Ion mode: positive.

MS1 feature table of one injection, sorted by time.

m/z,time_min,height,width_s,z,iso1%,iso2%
428.414,15.61,1.7e1,4,-,-,-
642.575,15.62,4.8e1,9,-,-,-
165.986,15.62,2.7e1,11,-,-,-
537.509,15.63,5.7e1,13,-,-,-
525.508,15.63,4.5e1,18,-,-,-
243.876,15.63,4.1e1,9,-,-,-
223.979,15.63,4.0e1,4,-,-,-
413.265,15.63,3.5e1,4,-,-,-
671.603,15.63,2.9e1,3,-,-,-
738.685,15.63,1.4e1,8,-,-,-
581.565,15.64,5.8e1,5,-,-,-
542.546,15.64,4.8e1,4,-,-,-
101.505,15.64,2.6e1,12,-,-,-
101.008,15.64,2.2e1,10,-,-,-
499.501,15.64,2.0e1,10,-,-,-
103.952,15.64,2.0e1,11,-,-,-
577.545,15.64,4.9e1,7,-,-,-
680.673,15.64,4.2e1,7,-,-,-
643.586,15.64,3.1e1,5,-,-,-
514.517,15.64,2.7e1,3,-,-,-
730.698,15.64,2.4e1,6,-,-,-
527.223,15.64,2.1e1,4,-,-,-
585.601,15.64,1.5e1,4,-,-,-
661.456,15.64,1.4e1,4,-,-,-
662.645,15.65,7.0e1,6,-,-,-
563.522,15.65,6.6e1,6,-,-,-
555.555,15.65,5.7e1,30,-,-,-
605.565,15.65,5.3e1,10,-,-,-
614.543,15.65,5.2e1,3,-,-,-
652.642,15.65,5.1e1,7,-,-,-
470.461,15.65,3.6e1,4,-,-,-
670.595,15.65,3.3e1,3,-,-,-
533.472,15.65,2.5e1,2,-,-,-
586.527,15.66,5.9e1,9,-,-,-
617.567,15.66,5.0e1,4,-,-,-
690.663,15.66,4.6e1,7,-,-,-
541.537,15.66,4.1e1,3,-,-,-
649.636,15.66,4.0e1,3,-,-,-
528.530,15.66,3.6e1,3,-,-,-
497.486,15.66,3.2e1,8,-,-,-
708.709,15.66,2.9e1,6,-,-,-
689.654,15.66,2.7e1,3,-,-,-
158.960,15.66,2.5e1,3,-,-,-
673.623,15.66,2.2e1,4,-,-,-
102.086,15.66,2.1e1,4,-,-,-
393.298,15.66,1.6e1,6,-,-,-
523.494,15.67,4.7e1,5,-,-,-
572.515,15.67,4.6e1,4,-,-,-
570.581,15.67,3.8e1,8,-,-,-
645.594,15.67,3.4e1,4,-,-,-
639.639,15.67,3.2e1,5,-,-,-
677.668,15.67,3.1e1,6,-,-,-
142.991,15.67,3.0e1,7,-,-,-
624.623,15.68,7.5e1,21,-,-,-
632.599,15.68,7.2e1,4,-,-,-
607.584,15.68,6.0e1,10,-,-,-
642.586,15.68,4.9e1,4,-,-,-
223.983,15.68,3.3e1,8,-,-,-
629.557,15.68,3.1e1,12,-,-,-
641.576,15.68,2.0e1,3,-,-,-
482.455,15.69,6.1e1,7,-,-,-
603.552,15.69,5.9e1,12,-,-,-
637.620,15.69,5.7e1,6,-,-,-
484.476,15.69,4.2e1,7,-,-,-
659.600,15.69,3.3e1,7,-,-,-
714.662,15.69,2.2e1,3,-,-,-
720.723,15.69,2.1e1,5,-,-,-
100.952,15.69,1.4e1,6,-,-,-
532.475,15.69,5.3e1,11,-,-,-
649.622,15.69,4.6e1,7,-,-,-
612.618,15.69,2.9e1,4,-,-,-
699.645,15.69,2.0e1,4,-,-,-
623.618,15.70,5.7e1,14,-,-,-
670.607,15.70,3.8e1,10,-,-,-
145.953,15.70,3.6e1,10,-,-,-
507.464,15.70,2.7e1,4,-,-,-
383.266,15.70,2.0e1,5,-,-,-
496.470,15.71,7.3e1,13,-,-,-
591.558,15.71,6.4e1,4,-,-,-
182.957,15.71,6.0e1,8,-,-,-
619.579,15.71,5.7e1,4,-,-,-
141.980,15.71,5.6e1,14,-,-,-
692.672,15.71,4.5e1,4,-,-,-
528.536,15.71,3.3e1,7,-,-,-
675.641,15.71,3.1e1,10,-,-,-
598.503,15.71,3.1e1,4,-,-,-
456.442,15.71,2.7e1,4,-,-,-
705.674,15.71,2.5e1,5,-,-,-
147.939,15.71,2.4e1,5,-,-,-
712.652,15.71,2.3e1,4,-,-,-
710.648,15.71,2.0e1,5,-,-,-
129.984,15.71,1.7e1,5,-,-,-
638.631,15.72,6.9e1,13,-,-,-
498.488,15.72,6.7e1,28,-,-,-
551.531,15.72,5.7e1,7,-,-,-
549.505,15.72,5.2e1,20,-,-,-
633.593,15.72,4.4e1,7,-,-,-
158.961,15.72,3.5e1,6,-,-,-
223.986,15.72,3.4e1,5,-,-,-
508.478,15.73,6.7e1,2,1,43,-
226.946,15.73,4.3e1,6,-,-,-
692.683,15.73,4.2e1,8,-,-,-
611.625,15.73,3.9e1,6,-,-,-
470.455,15.73,3.6e1,10,-,-,-
677.648,15.73,3.4e1,4,-,-,-
587.533,15.73,2.6e1,4,-,-,-
165.991,15.73,2.2e1,3,-,-,-
731.724,15.73,1.3e1,4,-,-,-
577.539,15.74,6.1e1,10,-,-,-
591.551,15.74,5.9e1,6,-,-,-
631.585,15.74,4.3e1,8,-,-,-
544.472,15.74,3.5e1,4,-,-,-
492.445,15.74,3.2e1,5,-,-,-
667.665,15.74,2.8e1,6,-,-,-
732.698,15.74,2.3e1,2,-,-,-
527.219,15.74,1.4e1,4,-,-,-
619.587,15.75,5.0e1,4,-,-,-
561.501,15.75,4.4e1,11,-,-,-
663.642,15.75,4.3e1,13,-,-,-
671.619,15.75,2.9e1,3,-,-,-
685.628,15.75,2.4e1,8,-,-,-
531.366,15.75,2.1e1,6,-,-,-
646.616,15.75,7.5e1,6,-,-,-
112.516,15.75,4.9e1,8,-,-,-
702.674,15.75,3.8e1,4,-,-,-
665.651,15.75,3.8e1,6,-,-,-
645.586,15.75,3.7e1,3,-,-,-
480.437,15.75,3.4e1,3,-,-,-
559.487,15.75,2.8e1,5,-,-,-
545.460,15.75,2.3e1,5,-,-,-
566.886,15.75,1.3e1,4,-,-,-
546.489,15.76,7.1e1,7,-,-,-
498.484,15.76,6.4e1,9,-,-,-
666.659,15.76,5.1e1,5,-,-,-
572.497,15.76,4.1e1,3,-,-,-
518.455,15.76,3.6e1,7,-,-,-
691.658,15.76,3.6e1,7,-,-,-
639.648,15.76,3.0e1,5,-,-,-
675.630,15.76,3.0e1,4,-,-,-
679.670,15.76,2.6e1,3,-,-,-
471.470,15.76,1.6e1,6,-,-,-
658.608,15.77,6.7e1,14,-,-,-
113.014,15.77,4.8e1,7,-,-,-
628.561,15.77,4.8e1,12,-,-,-
680.686,15.77,4.7e1,8,1,23,-
186.979,15.77,4.6e1,8,-,-,-
528.528,15.77,4.4e1,4,-,-,-
495.455,15.77,2.6e1,9,-,-,-
712.641,15.77,2.4e1,8,-,-,-
607.576,15.78,6.6e1,9,-,-,-
583.570,15.78,4.4e1,9,-,-,-
625.633,15.78,3.1e1,4,-,-,-
714.653,15.78,2.5e1,5,-,-,-
458.448,15.78,2.2e1,8,-,-,-
129.981,15.78,1.3e1,3,-,-,-
630.584,15.79,7.5e1,11,-,-,-
638.632,15.79,6.7e1,5,-,-,-
614.546,15.79,6.1e1,7,-,-,-
651.637,15.79,4.7e1,5,-,-,-
587.522,15.79,3.8e1,9,-,-,-
558.482,15.79,3.6e1,5,-,-,-
730.701,15.79,2.7e1,8,-,-,-
613.535,15.79,2.7e1,9,-,-,-
643.592,15.79,2.5e1,8,-,-,-
507.453,15.79,1.9e1,4,-,-,-
490.425,15.79,1.9e1,9,-,-,-
596.599,15.80,7.1e1,5,-,-,-
633.602,15.80,6.2e1,11,-,-,-
140.993,15.80,6.0e1,16,-,-,-
607.584,15.80,5.9e1,4,-,-,-
532.472,15.80,5.4e1,6,-,-,-
672.623,15.80,5.3e1,5,-,-,-
635.611,15.80,5.1e1,20,-,-,-
647.606,15.80,4.4e1,3,-,-,-
541.543,15.80,4.1e1,4,-,-,-
500.505,15.80,2.8e1,8,-,-,-
660.620,15.80,7.4e1,7,-,-,-
688.654,15.80,4.7e1,23,-,-,-
485.336,15.80,3.0e1,6,-,-,-
507.252,15.80,2.9e1,6,-,-,-
667.650,15.80,2.6e1,5,-,-,-
505.237,15.80,2.3e1,5,-,-,-
725.675,15.80,1.5e1,2,-,-,-
517.441,15.80,1.3e1,5,-,-,-
496.478,15.81,6.1e1,5,-,-,-
572.490,15.81,4.6e1,4,-,-,-
629.559,15.81,3.5e1,6,-,-,-
339.334,15.81,2.8e1,4,-,-,-
623.605,15.82,5.9e1,5,-,-,-
656.592,15.82,5.1e1,8,-,-,-
395.215,15.82,4.8e1,4,-,-,-
639.635,15.82,3.8e1,5,-,-,-
507.461,15.82,3.5e1,5,-,-,-
687.632,15.82,2.8e1,3,-,-,-
742.709,15.82,2.1e1,10,-,-,-
726.669,15.82,2.0e1,8,-,-,-
110.013,15.82,1.6e1,5,-,-,-
508.473,15.83,7.0e1,8,-,-,-
569.561,15.83,5.7e1,8,-,-,-
525.505,15.83,5.3e1,4,-,-,-
482.460,15.83,4.9e1,3,-,-,-
486.493,15.83,2.7e1,6,-,-,-
695.699,15.83,2.1e1,3,-,-,-
662.646,15.84,7.2e1,14,-,-,-
556.560,15.84,4.7e1,22,-,-,-
704.683,15.84,3.8e1,4,-,-,-
625.623,15.84,3.7e1,4,-,-,-
497.477,15.84,2.9e1,4,-,-,-
499.494,15.84,2.6e1,8,-,-,-
355.275,15.84,2.2e1,3,-,-,-
581.568,15.85,7.1e1,15,-,-,-
666.666,15.85,5.7e1,3,-,-,-
527.529,15.85,4.1e1,11,-,-,-
470.460,15.85,3.2e1,3,-,-,-
223.987,15.85,2.9e1,4,-,-,-
492.433,15.85,2.9e1,7,-,-,-
468.450,15.85,2.8e1,5,-,-,-
600.537,15.86,6.7e1,7,-,-,-
672.616,15.86,5.6e1,4,1,50,-
494.454,15.86,5.4e1,14,-,-,-
702.660,15.86,3.8e1,3,-,-,-
485.328,15.86,3.3e1,3,-,-,-
471.317,15.86,2.3e1,6,-,-,-
637.627,15.86,5.7e1,5,-,-,-
598.514,15.86,3.3e1,4,-,-,-
643.578,15.86,3.1e1,7,-,-,-
504.441,15.86,3.1e1,3,-,-,-
478.434,15.86,2.8e1,4,-,-,-
744.709,15.86,2.4e1,9,-,-,-
599.515,15.86,2.4e1,3,-,-,-
595.581,15.87,7.0e1,16,-,-,-
496.474,15.87,5.9e1,12,-,-,-
657.597,15.87,3.6e1,9,-,-,-
640.650,15.87,3.3e1,4,-,-,-
456.439,15.87,2.2e1,10,-,-,-
506.456,15.88,4.8e1,12,-,-,-
649.633,15.88,4.8e1,14,-,-,-
720.717,15.88,3.1e1,10,-,-,-
712.655,15.88,2.4e1,2,-,-,-
557.466,15.88,2.4e1,4,-,-,-
165.989,15.88,1.8e1,5,-,-,-
546.483,15.89,5.7e1,9,-,-,-
642.576,15.89,5.6e1,17,-,-,-
621.594,15.89,5.2e1,12,-,-,-
575.514,15.89,5.2e1,3,-,-,-
182.956,15.89,4.4e1,15,-,-,-
535.488,15.89,4.1e1,19,-,-,-
570.586,15.89,3.9e1,9,-,-,-
689.645,15.89,3.3e1,5,-,-,-
587.520,15.89,2.8e1,3,-,-,-
743.678,15.89,1.3e1,5,-,-,-
609.592,15.90,6.3e1,8,-,-,-
553.531,15.90,6.2e1,3,-,-,-
652.637,15.90,5.9e1,5,-,-,-
563.518,15.90,5.9e1,10,-,-,-
519.459,15.90,2.4e1,8,-,-,-
468.440,15.90,2.3e1,7,-,-,-
543.433,15.90,1.5e1,4,-,-,-
596.470,15.90,1.3e1,4,-,-,-
577.539,15.91,6.2e1,9,-,-,-
561.509,15.91,4.5e1,4,-,-,-
559.494,15.91,2.9e1,9,-,-,-
142.989,15.91,2.2e1,3,-,-,-
472.472,15.91,1.8e1,8,-,-,-
579.547,15.91,7.2e1,14,-,-,-
623.604,15.91,5.3e1,3,-,-,-
597.592,15.91,4.7e1,11,-,-,-
573.495,15.91,3.0e1,5,-,-,-
612.521,15.91,3.0e1,6,-,-,-
685.615,15.91,2.3e1,8,-,-,-
545.483,15.91,2.0e1,5,-,-,-
635.615,15.92,5.4e1,4,-,-,-
603.557,15.92,5.4e1,7,-,-,-
523.489,15.92,4.2e1,9,-,-,-
702.670,15.92,4.1e1,5,-,-,-
484.469,15.92,3.8e1,9,-,-,-
470.468,15.92,3.1e1,8,-,-,-
500.513,15.92,2.4e1,5,-,-,-
740.669,15.92,2.3e1,5,-,-,-
464.410,15.92,2.0e1,5,-,-,-
660.621,15.93,7.6e1,11,-,-,-
528.536,15.93,4.0e1,12,-,-,-
129.988,15.93,1.4e1,6,-,-,-
101.005,15.93,1.3e1,7,-,-,-
512.497,15.94,7.0e1,5,-,-,-
678.659,15.94,6.3e1,10,-,-,-
676.653,15.94,6.1e1,27,-,-,-
619.579,15.94,6.0e1,16,-,-,-
589.537,15.94,5.3e1,30,-,-,-
661.634,15.94,4.5e1,21,-,-,-
670.596,15.94,3.7e1,3,-,-,-
573.485,15.94,2.8e1,5,-,-,-
619.592,15.95,6.6e1,4,-,-,-
546.492,15.95,5.3e1,3,-,-,-
572.507,15.95,5.2e1,8,-,-,-
441.316,15.95,4.9e1,6,-,-,-
643.590,15.95,3.7e1,6,-,-,-
689.658,15.95,3.1e1,5,-,-,-
571.462,15.95,2.0e1,4,-,-,-
539.518,15.96,5.9e1,17,-,-,-
583.577,15.96,4.6e1,5,-,-,-
629.552,15.96,4.2e1,5,-,-,-
605.568,15.97,7.1e1,8,-,-,-
567.560,15.97,6.9e1,5,-,-,-
621.602,15.97,6.4e1,9,-,-,-
686.645,15.97,4.8e1,6,-,-,-
158.959,15.97,4.5e1,6,-,-,-
542.548,15.97,4.1e1,4,-,-,-
500.501,15.97,2.6e1,8,-,-,-
627.534,15.97,2.5e1,6,-,-,-
481.440,15.97,1.6e1,5,-,-,-
574.521,15.97,7.5e1,4,1,51,-
704.681,15.97,5.2e1,7,-,-,-
514.514,15.97,3.4e1,5,-,-,-
714.660,15.97,3.1e1,4,-,-,-
443.326,15.97,2.2e1,4,-,-,-
142.988,15.97,1.7e1,3,-,-,-
454.424,15.97,1.6e1,7,-,-,-
138.966,15.97,1.2e1,4,-,-,-
617.566,15.98,6.0e1,15,-,-,-
690.667,15.98,5.7e1,19,-,-,-
553.535,15.98,5.6e1,6,-,-,-
611.598,15.98,5.3e1,3,-,-,-
645.596,15.98,4.7e1,12,-,-,-
575.534,15.98,4.3e1,6,-,-,-
625.619,15.98,3.7e1,3,-,-,-
696.636,15.98,3.6e1,3,-,-,-
504.436,15.98,3.2e1,8,-,-,-
706.691,15.98,3.2e1,6,-,-,-
601.533,15.98,3.0e1,7,-,-,-
513.494,15.98,2.8e1,5,-,-,-
495.456,15.98,2.2e1,4,-,-,-
442.869,15.98,1.2e1,5,-,-,-
675.650,15.99,3.6e1,6,-,-,-
641.556,15.99,2.9e1,9,-,-,-
478.432,15.99,2.4e1,5,-,-,-
741.682,15.99,1.6e1,3,-,-,-
341.264,15.99,1.3e1,2,-,-,-
621.591,16.00,7.4e1,10,-,-,-
497.477,16.00,3.2e1,4,-,-,-
744.705,16.00,2.9e1,7,-,-,-
115.962,16.00,1.5e1,6,-,-,-
595.576,16.01,7.1e1,10,-,-,-
591.548,16.01,6.9e1,13,-,-,-
623.617,16.01,5.8e1,6,-,-,-
523.498,16.01,3.5e1,3,-,-,-
466.423,16.01,2.8e1,2,-,-,-
355.269,16.01,1.6e1,6,-,-,-
577.541,16.02,6.9e1,4,-,-,-
546.487,16.02,6.2e1,3,-,-,-
677.652,16.02,4.6e1,11,-,-,-
601.524,16.02,3.7e1,7,-,-,-
484.477,16.02,3.7e1,5,-,-,-
732.706,16.02,3.1e1,5,-,-,-
545.472,16.02,1.8e1,3,-,-,-
228.192,16.02,1.3e1,3,-,-,-
664.655,16.02,7.0e1,13,-,-,-
628.573,16.02,6.0e1,3,-,-,-
561.505,16.02,4.5e1,4,-,-,-
659.607,16.02,4.1e1,9,-,-,-
629.561,16.02,4.1e1,6,-,-,-
547.499,16.02,3.5e1,5,-,-,-
639.634,16.02,3.3e1,7,-,-,-
496.467,16.03,6.8e1,6,-,-,-
563.515,16.03,6.5e1,8,-,-,-
537.505,16.03,5.7e1,7,-,-,-
687.630,16.03,3.4e1,6,-,-,-
703.678,16.03,2.9e1,5,-,-,-
533.460,16.03,2.6e1,5,-,-,-
129.984,16.03,2.1e1,8,-,-,-
485.334,16.03,2.0e1,5,-,-,-
136.017,16.03,1.9e1,10,-,-,-
727.664,16.03,1.7e1,11,-,-,-
243.871,16.03,1.5e1,5,-,-,-
491.415,16.03,1.3e1,4,-,-,-
555.555,16.04,6.7e1,8,-,-,-
623.604,16.04,6.1e1,5,-,-,-
498.497,16.04,5.1e1,4,-,-,-
637.623,16.04,4.9e1,5,-,-,-
367.277,16.04,4.6e1,3,-,-,-
583.582,16.04,4.2e1,3,-,-,-
501.502,16.04,1.5e1,4,-,-,-
554.411,16.04,1.5e1,5,-,-,-
619.572,16.05,6.0e1,4,-,-,-
674.643,16.05,5.8e1,6,-,-,-
523.485,16.05,3.9e1,14,-,-,-
111.517,16.05,3.9e1,11,-,-,-
693.683,16.05,3.5e1,7,-,-,-
673.626,16.05,3.2e1,5,-,-,-
413.241,16.05,2.9e1,3,-,-,-
222.138,16.05,2.5e1,3,-,-,-
705.688,16.05,2.4e1,5,-,-,-
733.732,16.05,1.8e1,8,-,-,-
658.607,16.06,7.2e1,11,-,-,-
158.961,16.06,5.6e1,4,-,-,-
686.634,16.06,5.3e1,18,-,-,-
541.535,16.06,4.1e1,5,-,-,-
497.467,16.06,2.6e1,6,-,-,-
102.085,16.06,1.9e1,6,-,-,-
666.670,16.07,5.5e1,7,-,-,-
